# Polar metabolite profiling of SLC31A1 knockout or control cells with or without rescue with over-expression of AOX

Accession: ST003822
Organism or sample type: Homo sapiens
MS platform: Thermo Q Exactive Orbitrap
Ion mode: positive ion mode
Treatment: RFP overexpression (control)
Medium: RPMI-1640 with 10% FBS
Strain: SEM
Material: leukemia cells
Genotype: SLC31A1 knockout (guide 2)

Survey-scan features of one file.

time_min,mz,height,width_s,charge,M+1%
11.86,214.091,8.6e4,31,-,-
11.86,455.023,7.1e4,15,-,-
11.86,516.120,6.5e4,94,-,-
11.86,830.587,6.1e4,28,-,-
11.86,352.086,5.9e4,31,-,-
11.86,176.995,5.0e4,11,-,-
11.86,258.110,5.0e4,15,-,-
11.86,184.070,4.0e4,12,-,-
11.86,201.087,3.9e4,26,-,-
11.88,315.067,1.1e5,15,-,-
11.88,490.140,9.9e4,37,-,-
11.88,905.822,4.3e4,15,-,-
11.88,475.107,3.9e4,46,-,-
11.88,304.023,3.6e4,21,-,-
11.88,425.093,3.3e4,12,-,-
11.91,363.066,3.8e5,12,-,-
11.91,709.786,2.6e5,34,-,-
11.91,188.176,2.5e5,64,1,12
11.91,317.048,2.0e5,31,1,13
11.91,828.587,1.3e5,21,-,-
11.91,993.903,1.2e5,24,-,-
11.91,994.103,6.4e4,31,-,-
11.91,427.107,5.7e4,69,-,-
11.91,345.049,5.5e4,21,-,-
11.91,830.420,5.3e4,11,3,99
11.91,152.092,4.3e4,24,-,-
11.91,212.212,4.1e4,203,-,-
11.91,274.041,3.7e4,17,-,-
11.91,474.096,3.6e4,6,-,-
11.91,127.050,3.3e4,86,-,-
11.94,710.072,3.5e5,35,-,-
11.94,828.085,2.7e5,20,-,-
11.94,710.216,2.7e5,37,-,-
11.94,827.918,2.2e5,20,2,82
11.94,357.042,1.7e5,23,-,-
11.94,993.501,1.7e5,32,-,-
11.94,993.702,1.6e5,32,-,-
11.94,215.016,9.6e4,14,-,-
11.94,828.754,6.7e4,32,-,-
11.94,285.155,5.6e4,46,-,-
11.94,993.100,5.6e4,31,-,-
11.94,375.052,5.5e4,49,-,-
11.94,830.671,5.3e4,29,-,-
11.94,602.155,4.5e4,72,-,-
11.94,335.060,4.0e4,29,-,-
11.94,507.054,3.6e4,23,-,-
11.94,521.075,3.4e4,68,-,-
11.94,240.142,3.3e4,115,-,-
11.94,680.473,3.3e4,85,-,-
11.94,646.142,3.2e4,61,-,-
11.96,362.082,1.5e5,14,-,-
11.96,266.051,4.6e4,11,-,-
11.96,269.029,4.5e4,31,-,-
11.96,212.165,4.2e4,114,-,-
11.96,766.692,3.6e4,11,-,-
11.96,823.592,3.6e4,12,3,124
11.96,636.158,3.4e4,11,-,-
11.99,383.021,4.1e5,17,1,14
11.99,709.643,1.0e5,29,-,-
11.99,993.301,9.1e4,38,-,-
11.99,585.127,6.2e4,18,-,-
11.99,649.096,5.2e4,17,-,-
11.99,175.181,4.2e4,63,-,-
11.99,172.116,3.6e4,280,-,-
11.99,132.102,3.5e4,191,-,-
11.99,607.111,3.3e4,17,-,-
11.99,158.081,3.2e4,367,-,-
12.01,606.083,1.6e5,12,1,18
12.01,529.081,5.5e4,34,-,-
12.01,618.146,5.3e4,26,-,-
12.01,461.104,5.2e4,15,-,-
12.01,341.002,4.4e4,23,-,-
12.01,292.988,3.6e4,8,-,-
12.04,362.042,1.1e5,20,-,-
12.04,406.096,1.0e5,26,-,-
12.04,398.994,8.4e4,18,-,-
12.04,243.965,4.3e4,43,-,-
12.06,488.124,1.5e5,34,1,17
12.06,337.135,9.7e4,24,-,-
12.06,493.079,6.3e4,35,-,-
12.06,371.059,3.9e4,64,-,-
12.06,536.007,3.6e4,23,-,-
12.09,320.060,1.3e5,17,-,-
12.09,208.045,8.4e4,20,-,-
12.09,342.042,5.9e4,18,-,-
12.11,405.043,8.2e4,17,-,-
12.11,337.076,6.9e4,97,-,-
12.14,400.087,3.4e5,15,1,13
12.14,463.071,1.9e5,17,1,20
12.14,485.053,1.5e5,18,1,22
12.14,399.091,8.1e4,15,-,-
12.14,382.077,8.0e4,14,-,-
12.14,483.991,7.8e4,17,-,-
12.14,468.097,5.9e4,51,-,-
12.16,288.082,4.6e4,11,-,-
12.16,409.057,3.7e4,25,-,-
12.16,519.097,3.4e4,43,-,-
12.16,505.959,3.3e4,14,-,-
12.19,263.087,3.7e5,12,1,9
12.19,344.048,9.5e4,11,-,-
